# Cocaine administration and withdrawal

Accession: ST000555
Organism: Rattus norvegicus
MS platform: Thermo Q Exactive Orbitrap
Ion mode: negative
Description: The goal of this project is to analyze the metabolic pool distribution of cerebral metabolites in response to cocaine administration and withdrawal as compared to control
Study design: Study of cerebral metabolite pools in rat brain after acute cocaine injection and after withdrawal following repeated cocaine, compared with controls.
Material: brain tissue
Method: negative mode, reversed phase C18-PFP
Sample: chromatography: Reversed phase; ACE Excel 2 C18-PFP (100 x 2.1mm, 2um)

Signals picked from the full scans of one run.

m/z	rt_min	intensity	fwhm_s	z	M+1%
701.5	5.39	1.2e4	2	-	-
816.2	5.39	5.9e3	3	-	-
446.7	5.40	3.6e4	2	-	-
850.4	5.40	3.4e4	3	1	49
691.6	5.40	2.7e4	2	-	-
487.5	5.40	2.0e4	2	-	-
334.4	5.40	2.0e4	5	-	-
626.1	5.40	1.8e4	3	-	-
992.4	5.40	1.6e4	2	-	-
565.3	5.40	1.5e4	3	-	-
665.5	5.40	1.5e4	4	-	-
602.4	5.40	1.3e4	3	-	-
88.9	5.40	1.3e4	2	-	-
756.3	5.40	1.2e4	3	-	-
968.1	5.40	8.3e3	3	-	-
356.4	5.40	7.4e3	3	-	-
549.1	5.40	3.3e4	2	-	-
633.0	5.40	2.7e4	2	-	-
831.7	5.40	2.7e4	6	-	-
926.4	5.40	2.5e4	2	-	-
618.6	5.40	2.5e4	3	-	-
915.5	5.40	2.2e4	1	-	-
634.3	5.40	2.1e4	2	-	-
415.1	5.40	2.0e4	3	-	-
680.4	5.40	1.7e4	3	-	-
869.3	5.40	1.7e4	3	-	-
794.4	5.40	1.6e4	1	-	-
594.5	5.40	1.6e4	2	-	-
956.1	5.41	2.5e4	2	-	-
806.3	5.41	2.0e4	5	-	-
663.1	5.41	1.9e4	2	-	-
93.1	5.41	1.7e4	7	-	-
950.4	5.41	1.6e4	1	-	-
479.3	5.41	1.2e4	1	-	-
858.4	5.41	3.8e4	5	-	-
412.9	5.41	3.8e4	3	-	-
690.7	5.41	2.0e4	3	-	-
353.3	5.41	1.9e4	4	-	-
229.2	5.41	1.4e4	2	-	-
90.9	5.41	1.3e4	3	-	-
855.5	5.42	3.1e4	2	-	-
810.6	5.42	2.7e4	4	1	43
955.4	5.42	1.6e4	3	-	-
357.8	5.42	1.4e4	3	-	-
940.8	5.42	1.2e4	2	-	-
309.3	5.43	3.7e4	2	-	-
913.1	5.43	2.9e4	3	-	-
312.4	5.43	2.5e4	2	-	-
826.8	5.43	1.8e4	3	-	-
879.4	5.43	1.8e4	4	-	-
485.4	5.43	1.5e4	3	-	-
389.1	5.43	1.4e4	2	-	-
145.0	5.43	1.4e4	2	-	-
673.8	5.43	1.2e4	2	-	-
812.1	5.43	9.7e3	2	-	-
925.5	5.43	9.2e3	3	-	-
417.3	5.43	3.2e4	2	-	-
447.5	5.43	3.0e4	3	-	-
957.0	5.43	2.9e4	11	-	-
821.2	5.43	2.8e4	2	-	-
457.3	5.43	2.7e4	2	-	-
639.2	5.43	2.4e4	2	-	-
919.2	5.43	2.1e4	5	-	-
426.2	5.43	2.1e4	5	-	-
603.5	5.43	1.6e4	3	-	-
410.5	5.43	1.5e4	4	-	-
530.4	5.43	1.4e4	3	-	-
159.1	5.43	1.4e4	5	-	-
570.8	5.44	3.6e4	3	-	-
637.1	5.44	3.6e4	2	-	-
829.5	5.44	2.8e4	2	-	-
965.6	5.44	2.5e4	3	-	-
732.6	5.44	2.4e4	2	-	-
418.0	5.44	2.2e4	2	-	-
425.3	5.44	1.8e4	3	-	-
773.5	5.44	1.5e4	3	-	-
431.5	5.44	9.0e3	2	-	-
381.6	5.45	3.8e4	1	-	-
277.3	5.45	2.3e4	3	-	-
910.5	5.45	2.8e4	2	-	-
729.2	5.45	2.2e4	3	-	-
792.3	5.45	1.8e4	4	-	-
223.0	5.45	8.4e3	3	-	-
343.2	5.46	3.8e4	2	-	-
731.6	5.46	3.6e4	3	-	-
365.2	5.46	3.3e4	3	-	-
672.7	5.46	2.9e4	8	-	-
199.2	5.46	2.6e4	5	-	-
724.4	5.46	2.3e4	3	-	-
714.6	5.46	2.2e4	6	-	-
405.3	5.46	1.8e4	2	-	-
151.0	5.46	8.3e3	3	-	-
933.2	5.47	3.2e4	3	-	-
363.4	5.47	2.9e4	2	-	-
397.2	5.47	2.9e4	3	-	-
129.0	5.47	2.3e4	3	-	-
637.6	5.47	2.0e4	2	-	-
246.3	5.47	2.0e4	2	-	-
385.4	5.47	1.5e4	5	-	-
715.1	5.47	1.2e4	4	-	-
898.8	5.47	3.3e4	3	-	-
555.4	5.47	2.7e4	3	-	-
627.4	5.47	2.5e4	2	-	-
616.2	5.47	2.4e4	2	-	-
441.2	5.47	2.0e4	4	-	-
669.1	5.47	1.5e4	2	-	-
356.4	5.47	1.4e4	3	-	-
553.3	5.47	1.4e4	4	-	-
824.2	5.48	3.8e4	2	-	-
903.1	5.48	3.7e4	4	-	-
628.4	5.48	3.3e4	2	-	-
929.6	5.48	3.0e4	2	1	62
791.2	5.48	2.8e4	2	-	-
313.4	5.48	2.7e4	2	-	-
301.3	5.48	2.5e4	2	-	-
603.2	5.48	1.6e4	2	-	-
998.7	5.48	1.1e4	3	-	-
321.3	5.48	1.1e4	3	-	-
922.5	5.48	1.1e4	3	-	-
863.5	5.49	3.6e4	6	-	-
891.5	5.49	3.1e4	4	-	-
311.4	5.49	2.7e4	2	-	-
850.7	5.49	2.6e4	2	-	-
427.1	5.49	2.6e4	3	-	-
789.7	5.49	1.8e4	4	-	-
683.5	5.49	1.8e4	3	-	-
666.1	5.49	1.6e4	3	-	-
398.4	5.49	1.4e4	3	-	-
819.6	5.49	1.3e4	6	-	-
933.9	5.49	1.1e4	2	-	-
980.6	5.49	9.0e3	2	-	-
735.1	5.49	7.2e3	5	-	-
457.4	5.49	5.8e3	4	-	-
299.5	5.49	2.7e4	1	-	-
869.3	5.49	2.4e4	4	-	-
926.2	5.49	2.0e4	8	1	83
952.3	5.49	1.4e4	4	-	-
818.6	5.49	1.3e4	5	-	-
946.3	5.49	1.2e4	6	-	-
730.6	5.49	1.1e4	3	-	-
865.5	5.49	9.8e3	4	-	-
986.4	5.49	9.5e3	3	-	-
187.2	5.49	7.7e3	4	-	-
520.6	5.49	7.6e3	6	-	-
201.2	5.49	7.3e3	2	-	-
703.2	5.49	6.7e3	2	-	-
904.2	5.50	2.8e4	2	-	-
911.6	5.50	2.5e4	2	-	-
303.5	5.50	2.2e4	2	-	-
868.4	5.50	1.9e4	4	-	-
883.3	5.50	1.6e4	4	-	-
984.6	5.50	8.6e3	3	-	-
945.7	5.51	2.5e4	2	-	-
855.5	5.51	2.2e4	2	-	-
824.7	5.51	1.9e4	4	1	73
918.2	5.51	1.7e4	8	-	-
221.1	5.51	1.5e4	4	-	-
943.8	5.51	1.4e4	9	-	-
671.6	5.51	1.3e4	4	-	-
555.6	5.51	1.2e4	5	-	-
606.4	5.51	1.0e4	3	-	-
906.9	5.51	9.7e3	4	-	-
629.7	5.51	7.1e3	4	-	-
165.2	5.51	7.0e3	2	-	-
713.8	5.51	5.9e3	2	-	-
892.1	5.51	2.6e4	4	-	-
978.4	5.51	1.8e4	4	-	-
830.5	5.51	1.8e4	3	-	-
757.7	5.51	1.4e4	5	-	-
533.2	5.51	1.4e4	4	-	-
360.5	5.51	1.2e4	3	-	-
866.4	5.51	1.1e4	3	-	-
523.2	5.51	1.0e4	3	-	-
743.4	5.51	9.7e3	6	-	-
628.9	5.51	9.6e3	4	-	-
567.7	5.51	7.4e3	3	-	-
815.8	5.51	5.9e3	3	-	-
898.3	5.52	2.5e4	6	-	-
845.5	5.52	2.0e4	4	-	-
912.5	5.52	1.9e4	6	-	-
686.8	5.52	1.2e4	2	-	-
756.6	5.52	1.2e4	12	-	-
744.7	5.52	9.6e3	2	-	-
638.4	5.52	7.3e3	2	-	-
317.4	5.52	7.2e3	2	-	-
590.8	5.52	7.0e3	4	-	-
237.3	5.52	6.9e3	2	-	-
788.8	5.52	6.1e3	4	-	-
979.2	5.53	2.1e4	4	1	58
372.3	5.53	1.7e4	3	-	-
938.0	5.53	1.4e4	2	-	-
383.3	5.53	1.4e4	3	-	-
693.9	5.53	6.6e3	3	-	-
956.2	5.53	2.8e4	4	-	-
382.2	5.53	2.6e4	2	-	-
869.7	5.53	2.4e4	3	-	-
943.1	5.53	1.6e4	5	-	-
687.6	5.53	1.3e4	5	-	-
953.6	5.53	1.0e4	5	-	-
800.7	5.53	9.0e3	2	-	-
